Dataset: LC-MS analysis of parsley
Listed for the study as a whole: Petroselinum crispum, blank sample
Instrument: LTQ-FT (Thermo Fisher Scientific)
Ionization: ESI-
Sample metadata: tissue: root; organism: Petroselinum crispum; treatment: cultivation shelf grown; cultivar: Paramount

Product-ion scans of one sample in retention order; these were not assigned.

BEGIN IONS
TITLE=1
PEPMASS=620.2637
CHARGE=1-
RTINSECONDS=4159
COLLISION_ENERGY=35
378.1636 100
577.3706 28
379.2062 26
360.1473 21
576.3785 21
326.0993 14
230.9767 9
293.2621 8
196.9632 7
178.8851 7
491.0971 7
447.3885 6
543.2732 6
327.2595 5
602.1818 5
361.1861 5
448.2408 5
492.2242 4
249.2053 4
344.3302 4
294.1783 4
473.2034 3
END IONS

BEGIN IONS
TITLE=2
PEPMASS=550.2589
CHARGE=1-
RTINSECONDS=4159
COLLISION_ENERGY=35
306.1301 100
254.1649 17
272.1332 15
288.1694 15
179.0371 4
454.2559 3
532.1452 3
210.2171 3
220.0607 2
177.1212 2
514.2071 1
518.2857 1
290.1096 1
END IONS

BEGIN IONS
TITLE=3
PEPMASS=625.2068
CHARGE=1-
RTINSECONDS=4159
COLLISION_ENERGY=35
367.2156 100
461.3032 93
341.1475 92
505.2535 67
459.1877 54
339.1746 25
353.1668 5
446.3133 4
217.1126 3
385.0505 3
351.2734 3
563.4515 2
327.0121 2
445.1311 2
578.6489 2
581.3503 2
282.1759 2
242.9775 2
593.3159 2
326.2032 2
579.6747 1
586.4363 1
END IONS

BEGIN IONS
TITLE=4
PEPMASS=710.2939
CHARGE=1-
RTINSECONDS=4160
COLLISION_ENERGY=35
468.2762 100
306.1332 77
450.1606 37
360.1475 30
378.2643 22
548.1245 16
620.2559 16
288.2192 11
254.1372 11
302.1406 9
388.3007 8
316.1683 8
692.4421 8
376.1475 7
406.1228 7
666.3885 6
664.0661 6
432.2238 6
354.1529 6
272.0846 6
324.2445 6
308.2347 4
END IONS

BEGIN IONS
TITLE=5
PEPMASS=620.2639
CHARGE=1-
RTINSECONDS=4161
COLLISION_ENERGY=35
378.1584 100
576.4040 41
360.1273 20
197.1134 13
293.1700 12
344.2012 10
326.0626 10
231.0778 9
491.0079 8
602.3528 8
542.3246 6
586.3626 6
473.3883 4
370.2811 4
179.1121 3
369.1230 3
308.1481 3
457.0657 3
447.3374 3
500.1293 2
584.3851 2
215.1266 2
END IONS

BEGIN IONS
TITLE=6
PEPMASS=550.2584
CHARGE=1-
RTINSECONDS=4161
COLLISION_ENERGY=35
306.0977 100
254.1389 21
272.1287 20
288.0687 12
532.3143 4
210.1297 3
178.9744 3
454.1633 2
177.1061 1
END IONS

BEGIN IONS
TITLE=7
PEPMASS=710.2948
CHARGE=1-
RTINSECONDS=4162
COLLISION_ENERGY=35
468.2643 100
306.2159 65
450.1862 35
360.0994 27
378.2376 25
620.3914 16
548.2484 11
287.9614 11
692.1625 9
254.1755 8
326.2602 8
376.0708 7
272.2615 7
406.1943 6
372.2974 6
666.2676 6
358.1805 5
412.2484 5
302.1342 5
388.1629 4
432.0700 4
354.2514 3
END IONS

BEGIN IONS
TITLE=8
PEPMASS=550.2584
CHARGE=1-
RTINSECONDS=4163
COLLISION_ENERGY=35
306.1777 100
254.0605 16
288.0443 14
272.1706 13
178.9707 4
532.1797 3
209.9985 3
454.1361 1
177.0641 1
END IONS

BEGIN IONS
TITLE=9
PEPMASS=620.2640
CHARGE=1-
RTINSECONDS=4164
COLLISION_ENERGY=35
378.1635 100
576.4036 59
360.2413 37
293.1514 12
326.2448 11
231.0507 10
196.9442 9
344.1772 9
491.1715 8
542.4893 8
602.3627 7
586.1749 7
447.2388 4
574.1953 4
179.0969 4
543.5188 4
524.0494 4
454.2572 3
213.0599 3
369.3309 3
246.9088 3
395.4343 3
END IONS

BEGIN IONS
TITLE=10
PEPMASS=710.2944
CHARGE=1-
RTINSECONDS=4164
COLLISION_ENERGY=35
468.2295 100
306.0699 93
450.2170 42
360.0217 35
548.2006 19
288.0915 19
378.2164 15
620.1955 14
406.2892 13
254.1573 11
692.3790 10
271.9740 8
388.2322 7
666.3008 6
326.2114 6
358.2342 6
602.2030 5
376.1873 5
432.0916 5
308.0468 5
416.3854 5
372.3647 4
END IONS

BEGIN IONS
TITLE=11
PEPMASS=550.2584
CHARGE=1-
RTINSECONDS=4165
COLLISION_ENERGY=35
306.1325 100
307.0811 62
254.0509 20
288.0801 18
272.1183 17
273.1797 10
255.0862 9
289.1712 8
533.1116 8
210.0375 4
180.1268 4
179.0123 3
455.0269 2
507.1785 2
193.2247 1
211.1731 1
421.4025 1
443.0173 1
519.0904 1
192.1736 1
END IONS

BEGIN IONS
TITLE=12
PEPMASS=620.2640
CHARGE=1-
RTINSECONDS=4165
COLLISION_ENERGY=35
378.2507 100
577.4527 48
379.2350 37
575.3211 30
576.5484 26
325.9490 20
360.2380 13
602.3277 10
492.2975 9
473.3734 7
527.5255 7
543.5298 6
197.0314 6
603.4913 6
568.3351 5
586.3214 5
239.1520 5
439.8096 5
491.0297 5
363.1838 5
553.4332 4
230.8950 4
END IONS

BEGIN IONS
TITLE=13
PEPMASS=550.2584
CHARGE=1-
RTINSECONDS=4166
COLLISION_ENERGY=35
306.0859 100
254.0944 19
288.1691 15
272.1401 13
179.1051 4
210.1238 3
532.2831 3
177.0985 2
159.9509 1
END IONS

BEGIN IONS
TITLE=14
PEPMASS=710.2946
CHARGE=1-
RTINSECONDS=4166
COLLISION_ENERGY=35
468.1724 100
306.1280 83
450.2284 34
360.1774 31
548.2260 19
620.2710 17
378.2684 15
254.0660 14
692.1295 13
288.1132 10
406.1990 10
376.1525 8
326.2039 7
316.2555 6
272.2396 5
354.3359 5
388.2836 5
302.1182 4
408.1682 4
432.2078 4
268.3034 4
666.3332 3
END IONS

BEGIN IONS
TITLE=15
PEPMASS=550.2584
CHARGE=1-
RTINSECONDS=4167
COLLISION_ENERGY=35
306.1202 100
307.1964 51
254.0452 19
288.0981 13
272.1039 13
289.1618 10
273.1634 9
255.1497 8
533.3074 4
179.0175 4
210.0669 3
219.8218 2
180.0522 2
177.0786 1
211.0821 1
167.1133 1
END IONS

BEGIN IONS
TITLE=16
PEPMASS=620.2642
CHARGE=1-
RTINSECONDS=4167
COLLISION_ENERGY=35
378.2394 100
576.3321 55
360.0842 23
574.1359 17
197.1119 13
491.2153 11
231.1321 10
326.2572 9
524.4174 7
239.2909 7
178.9680 6
263.9879 6
586.4047 5
602.1767 5
336.3025 5
523.5568 5
344.1774 4
293.1728 4
325.2940 4
530.2726 4
247.2578 4
556.4852 4
END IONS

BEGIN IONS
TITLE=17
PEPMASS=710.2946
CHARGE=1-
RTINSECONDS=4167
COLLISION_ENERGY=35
306.1334 100
468.2054 98
469.1895 71
517.2812 50
450.1937 49
360.0612 35
307.1511 30
451.2426 23
666.7773 16
254.0856 16
549.0753 16
378.3062 15
547.9926 15
288.1505 14
693.5416 14
620.2960 13
361.1046 13
692.5743 12
406.2023 12
621.3014 10
379.3840 9
667.5514 9
END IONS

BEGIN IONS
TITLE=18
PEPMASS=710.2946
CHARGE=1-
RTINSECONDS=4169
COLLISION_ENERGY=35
468.1636 100
306.0847 74
450.1715 38
360.1145 33
378.1806 22
548.2700 19
620.2729 16
692.3170 15
288.1991 13
254.1425 12
388.1732 9
272.1346 7
406.1097 6
326.0679 6
666.2024 5
358.2324 5
308.1802 5
316.2155 4
376.2821 4
354.1968 4
302.1872 3
390.1649 3
END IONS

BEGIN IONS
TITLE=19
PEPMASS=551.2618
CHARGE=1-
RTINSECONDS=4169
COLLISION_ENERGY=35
306.0872 100
307.1396 61
272.2198 21
254.1473 21
288.0320 18
273.1926 10
255.0533 10
289.1285 10
533.1980 4
210.0791 4
179.0767 4
443.1721 2
166.9052 2
507.1846 2
211.1207 2
219.8058 2
532.3813 2
455.2339 1
515.2347 1
177.1177 1
180.0078 1
END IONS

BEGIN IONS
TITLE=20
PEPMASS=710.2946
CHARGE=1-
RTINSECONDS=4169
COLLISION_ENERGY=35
468.1704 100
306.1015 70
469.2878 39
450.1276 37
360.1536 33
517.2322 20
378.1337 19
451.2989 17
620.2411 17
254.0495 16
307.1916 15
693.2654 12
288.0719 11
406.2830 9
326.2178 9
548.0430 8
692.2982 8
379.2567 8
272.0721 7
354.1136 7
376.2083 6
621.4170 6
END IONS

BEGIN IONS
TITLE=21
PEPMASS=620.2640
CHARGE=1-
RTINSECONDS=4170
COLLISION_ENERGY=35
378.1409 100
576.3453 54
360.1589 32
602.4102 15
344.1693 12
326.1822 12
586.4614 11
524.1284 10
447.2716 9
369.9427 7
603.3603 7
606.4260 7
491.2937 7
282.2596 7
413.3876 5
298.3564 4
293.1368 4
383.1227 4
231.0695 4
197.1335 4
241.2375 4
473.5645 3
END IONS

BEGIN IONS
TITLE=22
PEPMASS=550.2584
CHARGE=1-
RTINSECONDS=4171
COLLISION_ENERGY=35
306.0880 100
254.0646 16
288.1195 14
272.0948 12
179.0033 4
532.2895 3
210.1631 3
END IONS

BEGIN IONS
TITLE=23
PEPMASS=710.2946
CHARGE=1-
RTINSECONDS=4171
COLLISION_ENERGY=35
468.1511 100
306.1061 72
450.1960 46
360.1791 29
378.1976 19
548.1640 15
620.2825 14
254.0262 13
692.0852 11
288.0445 10
406.2489 10
326.1487 9
272.1606 7
376.2082 6
666.1544 5
302.0767 5
358.1841 5
388.2445 4
354.2590 4
390.1642 4
372.2775 4
432.2590 4
END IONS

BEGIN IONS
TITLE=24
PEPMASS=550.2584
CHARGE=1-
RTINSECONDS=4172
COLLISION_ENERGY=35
306.1219 100
307.1913 56
254.0496 18
272.1674 17
288.1509 16
255.1399 9
273.0956 8
289.2118 7
533.2924 5
179.0244 5
210.1386 4
180.1245 2
442.9805 1
532.0975 1
211.0523 1
167.0729 1
313.2018 1
160.0207 1
END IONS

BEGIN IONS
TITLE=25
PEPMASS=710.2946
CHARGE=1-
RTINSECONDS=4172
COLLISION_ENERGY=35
306.1110 100
468.1509 92
469.2318 59
450.2348 37
517.3101 29
360.1692 29
307.2012 26
620.9998 26
451.3058 20
378.1153 18
326.0266 15
288.0790 11
255.1412 10
253.7412 10
361.2631 10
693.2579 9
548.2052 9
406.2630 8
549.2173 8
272.1179 7
692.0654 7
502.2181 6
END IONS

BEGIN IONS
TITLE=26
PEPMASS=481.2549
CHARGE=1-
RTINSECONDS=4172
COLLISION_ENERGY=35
249.1556 100
437.5271 71
434.7726 69
463.1443 48
409.2655 40
281.2431 27
225.9799 25
435.3857 23
212.9096 22
416.8849 22
405.3251 20
445.1195 16
419.3105 16
338.2838 15
260.3044 13
387.0732 13
375.2397 11
466.5538 11
459.1158 10
391.7219 9
402.3236 9
331.2842 8
END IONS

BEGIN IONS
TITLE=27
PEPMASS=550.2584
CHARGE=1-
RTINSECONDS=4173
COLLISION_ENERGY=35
306.1162 100
254.1293 19
288.1127 15
272.1962 15
179.0409 4
210.1606 3
531.9614 2
454.3067 2
532.5887 1
219.8181 1
END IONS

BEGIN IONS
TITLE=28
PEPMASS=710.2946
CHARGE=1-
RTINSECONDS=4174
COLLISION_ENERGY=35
468.1676 100
306.1066 79
450.1432 39
360.1405 28
548.1736 23
378.2349 16
288.0180 16
254.1316 14
620.3687 12
406.2427 8
692.4002 8
326.1377 8
388.1572 6
316.1097 6
666.1913 6
376.1949 5
272.0759 5
390.2533 4
358.2462 4
290.1823 4
416.3123 4
566.3422 3
END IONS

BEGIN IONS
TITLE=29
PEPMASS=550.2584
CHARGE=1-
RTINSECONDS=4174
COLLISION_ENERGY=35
306.1098 100
307.1801 63
254.1551 21
272.1290 17
288.0690 15
289.0319 12
273.1520 10
533.2615 8
255.1517 7
210.1415 4
313.1678 4
179.0422 3
177.0949 3
507.5143 2
455.0403 2
179.9270 2
421.7653 2
159.8263 1
506.1402 1
505.1702 1
211.0611 1
219.8891 1
END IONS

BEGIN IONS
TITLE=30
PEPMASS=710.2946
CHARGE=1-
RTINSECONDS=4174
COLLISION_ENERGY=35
468.1611 100
306.1022 88
469.2376 56
450.1661 43
360.1530 30
307.1385 29
451.1436 23
378.1578 16
254.1329 15
693.2759 15
667.3297 14
549.2770 14
517.4054 13
621.3216 12
406.1832 12
548.2873 11
388.2947 11
361.1952 10
272.1114 9
268.1495 7
288.1056 7
326.2492 7
END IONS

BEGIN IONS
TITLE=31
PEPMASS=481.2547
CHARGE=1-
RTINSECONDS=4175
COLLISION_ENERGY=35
249.1809 100
435.1596 55
463.3349 53
281.0114 42
331.1269 29
409.4731 27
445.4116 21
349.4325 20
168.9489 20
457.8945 19
462.6960 19
437.2179 17
419.3623 14
417.0396 13
403.2986 10
412.2266 9
448.9625 9
215.9948 8
238.9827 8
436.0990 8
352.0239 7
359.4259 7
END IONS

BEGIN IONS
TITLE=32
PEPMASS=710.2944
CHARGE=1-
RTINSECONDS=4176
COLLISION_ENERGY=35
468.1829 100
306.1581 63
450.1545 36
360.1770 24
378.1268 17
548.2740 16
620.2834 12
288.1918 10
254.1626 10
666.2875 9
406.3046 9
388.1135 8
692.4667 8
326.1612 6
354.2276 5
308.1796 4
566.1844 4
376.2486 4
316.1812 4
416.3101 4
358.2476 4
372.1661 4
END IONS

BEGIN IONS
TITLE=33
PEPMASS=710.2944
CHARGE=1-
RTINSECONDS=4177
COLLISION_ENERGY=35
468.1754 100
306.1084 77
469.2625 59
360.0847 39
307.2439 30
450.1815 27
693.2559 26
621.2407 17
451.3456 16
326.1440 15
254.1656 14
548.2769 12
288.1444 12
378.1321 12
354.2915 11
517.3434 11
549.3271 9
389.4256 8
602.3057 8
675.3020 6
635.2449 6
358.3472 6
END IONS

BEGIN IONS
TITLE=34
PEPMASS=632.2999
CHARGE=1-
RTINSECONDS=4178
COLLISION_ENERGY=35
272.0811 100
254.1624 25
359.2843 17
210.1296 5
179.0320 3
503.4057 2
306.1689 2
614.2120 1
END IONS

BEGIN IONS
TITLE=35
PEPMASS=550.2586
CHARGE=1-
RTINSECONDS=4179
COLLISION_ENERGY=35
306.0995 100
254.0562 20
272.1285 15
288.1331 14
454.2275 5
179.1155 4
219.9219 4
210.0896 3
177.0095 3
532.3569 3
514.2042 2
201.7742 2
192.1206 1
167.0602 1
505.2703 1
END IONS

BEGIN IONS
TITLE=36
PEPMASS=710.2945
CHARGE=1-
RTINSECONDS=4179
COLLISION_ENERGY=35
468.2451 100
306.1028 62
450.2565 31
360.1376 22
378.1723 17
548.2955 15
288.1450 12
692.1474 11
326.1876 10
620.3719 8
254.1233 8
406.2591 6
354.3107 5
272.1718 5
301.9963 4
566.2482 4
666.2924 4
502.1094 4
648.2613 4
358.1226 4
619.6831 3
664.2900 3
END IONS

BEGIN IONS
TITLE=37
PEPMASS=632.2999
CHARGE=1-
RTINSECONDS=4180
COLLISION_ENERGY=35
272.0988 100
254.0750 19
359.2821 12
273.0875 10
210.0898 4
360.3503 3
179.0454 3
255.1604 2
503.1345 2
306.1948 2
504.0030 1
END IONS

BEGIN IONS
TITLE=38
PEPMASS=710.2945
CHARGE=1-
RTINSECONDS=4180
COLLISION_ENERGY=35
468.2193 100
306.1281 66
469.2664 45
307.2000 34
360.0995 22
451.3975 22
450.2969 20
379.2188 18
378.2109 18
361.1383 17
517.2095 16
254.0759 15
272.1945 14
548.7395 12
621.2596 12
667.3242 11
376.2743 11
620.2657 10
316.0428 9
406.0525 8
693.3093 8
289.0135 8
END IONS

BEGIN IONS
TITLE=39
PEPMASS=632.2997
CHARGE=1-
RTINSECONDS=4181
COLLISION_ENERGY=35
272.1077 100
254.0395 23
359.2847 15
210.1118 5
178.9928 2
503.2074 2
306.0643 2
END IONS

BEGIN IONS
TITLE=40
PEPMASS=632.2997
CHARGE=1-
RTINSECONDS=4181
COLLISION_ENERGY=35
272.0912 100
254.0756 21
359.2733 15
273.0735 10
210.0254 5
360.2853 3
503.2023 3
179.0457 3
306.0773 2
255.1602 2
END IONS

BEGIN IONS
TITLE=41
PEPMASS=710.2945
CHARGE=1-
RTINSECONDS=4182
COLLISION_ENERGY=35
468.2753 100
306.1731 67
450.1912 27
360.0583 22
378.2977 14
288.0923 12
548.2387 11
620.2444 10
254.0414 8
692.4302 7
354.2112 6
376.2427 6
406.1970 6
326.0323 6
272.1275 4
290.2216 4
434.2314 4
559.2929 3
531.2637 3
388.2268 3
416.1622 3
324.1388 3
END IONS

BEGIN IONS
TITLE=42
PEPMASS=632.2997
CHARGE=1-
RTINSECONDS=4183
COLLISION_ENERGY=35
272.0939 100
254.1309 22
359.2849 17
210.1540 4
306.1575 2
179.0645 2
503.3315 2
614.3451 1
END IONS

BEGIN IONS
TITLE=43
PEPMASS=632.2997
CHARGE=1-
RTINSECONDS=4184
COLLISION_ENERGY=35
272.0688 100
254.0818 22
359.2463 14
273.0961 10
210.1656 4
360.3033 4
503.1653 3
306.1058 3
179.0570 2
255.0591 2
614.3306 1
END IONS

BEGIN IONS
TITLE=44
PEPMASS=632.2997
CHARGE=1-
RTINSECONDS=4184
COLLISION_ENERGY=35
272.1151 100
273.0551 41
254.0757 21
274.1726 18
360.3192 11
361.2325 11
255.1970 10
359.3514 6
210.0413 6
256.0440 4
505.3170 2
179.0190 2
504.1758 2
616.2328 2
306.0303 2
308.1108 2
END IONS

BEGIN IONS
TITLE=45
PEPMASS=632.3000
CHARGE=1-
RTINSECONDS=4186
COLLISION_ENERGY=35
272.1303 100
254.0678 20
359.3126 14
273.0782 9
210.1621 4
360.3730 4
255.2148 3
178.9554 2
503.2306 2
306.0942 2
END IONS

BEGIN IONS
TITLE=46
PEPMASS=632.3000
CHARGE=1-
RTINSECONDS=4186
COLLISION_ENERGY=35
272.0829 100
273.0884 43
254.1194 22
274.1821 19
255.0803 11
361.2543 9
360.3577 8
210.1487 6
359.2782 5
256.1613 4
616.0884 3
179.1403 3
504.3245 2
307.1239 2
505.2447 2
308.0224 1
211.2234 1
END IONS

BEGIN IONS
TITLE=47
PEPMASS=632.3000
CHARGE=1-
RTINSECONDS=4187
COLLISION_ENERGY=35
272.1047 100
254.0917 25
359.3112 18
210.1169 5
503.2597 3
179.0836 3
306.1494 3
END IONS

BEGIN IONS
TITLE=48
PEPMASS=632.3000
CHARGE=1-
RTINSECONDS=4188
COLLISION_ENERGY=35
272.0986 100
254.0771 23
359.3528 14
273.1434 10
210.1406 4
360.3490 3
503.3073 3
255.1137 2
306.2727 2
179.1323 2
END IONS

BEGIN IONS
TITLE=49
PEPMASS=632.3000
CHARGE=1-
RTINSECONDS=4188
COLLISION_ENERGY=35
272.1144 100
273.0684 39
254.0261 24
274.1816 22
361.3065 13
255.1061 6
360.2650 5
210.0380 5
179.0513 3
256.0977 3
505.3704 3
184.9570 2
504.6694 1
308.2560 1
211.1570 1
503.6639 1
END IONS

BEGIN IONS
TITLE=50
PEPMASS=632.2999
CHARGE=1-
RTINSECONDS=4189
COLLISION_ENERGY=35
272.0978 100
359.2955 24
254.0778 23
210.0868 6
179.0567 3
503.2776 2
306.1022 2
END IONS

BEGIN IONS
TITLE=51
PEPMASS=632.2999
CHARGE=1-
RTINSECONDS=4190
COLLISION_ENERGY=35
272.0762 100
254.0639 22
359.2832 12
273.1435 8
210.0325 6
503.2730 3
360.2355 3
255.0692 2
306.1032 2
179.0844 2
614.2833 1
END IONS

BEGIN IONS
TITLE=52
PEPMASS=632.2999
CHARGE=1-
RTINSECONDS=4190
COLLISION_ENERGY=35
272.1058 100
273.0395 36
274.1549 24
254.0405 17
361.2518 11
255.1544 8
210.1163 6
256.1275 6
360.3719 6
616.2877 4
505.2217 4
179.0217 4
308.0504 3
359.3065 3
504.1340 2
307.2142 2
306.0458 2
211.1303 1
END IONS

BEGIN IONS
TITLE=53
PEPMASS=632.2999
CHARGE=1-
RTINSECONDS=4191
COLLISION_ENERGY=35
272.1542 100
254.0932 21
359.3736 16
210.1876 6
179.1295 3
503.2130 3
306.2018 2
614.2962 1
END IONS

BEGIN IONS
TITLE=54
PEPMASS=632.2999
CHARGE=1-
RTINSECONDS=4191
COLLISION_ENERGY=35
272.0890 100
254.0625 22
359.2932 15
273.1289 10
210.1095 4
360.3806 3
503.3425 3
179.0204 2
255.1721 2
306.0698 2
END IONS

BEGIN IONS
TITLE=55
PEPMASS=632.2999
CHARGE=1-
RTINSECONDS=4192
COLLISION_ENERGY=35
272.1315 100
273.0922 38
254.0418 21
274.1612 12
255.0426 10
360.3275 10
361.3659 9
210.1578 6
359.3663 5
179.0892 3
504.2750 2
256.1410 2
505.1890 2
306.2362 2
211.0527 2
307.0488 1
END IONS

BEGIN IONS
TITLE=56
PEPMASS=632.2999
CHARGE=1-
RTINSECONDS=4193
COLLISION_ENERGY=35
272.0986 100
254.0208 27
359.2621 17
210.1030 5
306.2046 5
178.9725 3
503.1888 2
614.2395 1
END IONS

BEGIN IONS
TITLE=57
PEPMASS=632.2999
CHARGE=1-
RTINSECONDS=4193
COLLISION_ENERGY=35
272.0886 100
254.0680 21
359.2667 13
273.1270 10
210.0531 6
360.2578 3
179.0711 3
503.2525 2
255.1054 2
306.1480 2
END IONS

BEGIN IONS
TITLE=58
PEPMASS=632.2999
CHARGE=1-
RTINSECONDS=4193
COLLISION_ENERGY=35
272.1227 100
273.0991 38
254.0753 23
274.1514 16
255.0926 10
360.3430 7
361.3680 7
359.2833 5
210.1113 4
256.0652 4
179.1375 3
505.1701 3
504.2721 3
211.0871 2
616.2231 2
306.0173 2
307.1242 1
615.0700 1
212.0637 1
END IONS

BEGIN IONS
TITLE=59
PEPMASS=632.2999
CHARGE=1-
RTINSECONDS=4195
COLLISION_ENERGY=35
272.1735 100
254.0575 26
359.2906 21
210.1149 5
503.2952 4
178.9905 3
306.2518 2
END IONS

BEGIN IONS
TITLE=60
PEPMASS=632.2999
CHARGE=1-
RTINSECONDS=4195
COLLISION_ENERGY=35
272.1072 100
254.0689 25
359.3044 14
273.1442 7
210.1476 5
360.3291 3
179.0179 3
503.2194 2
255.1637 2
306.0572 2
END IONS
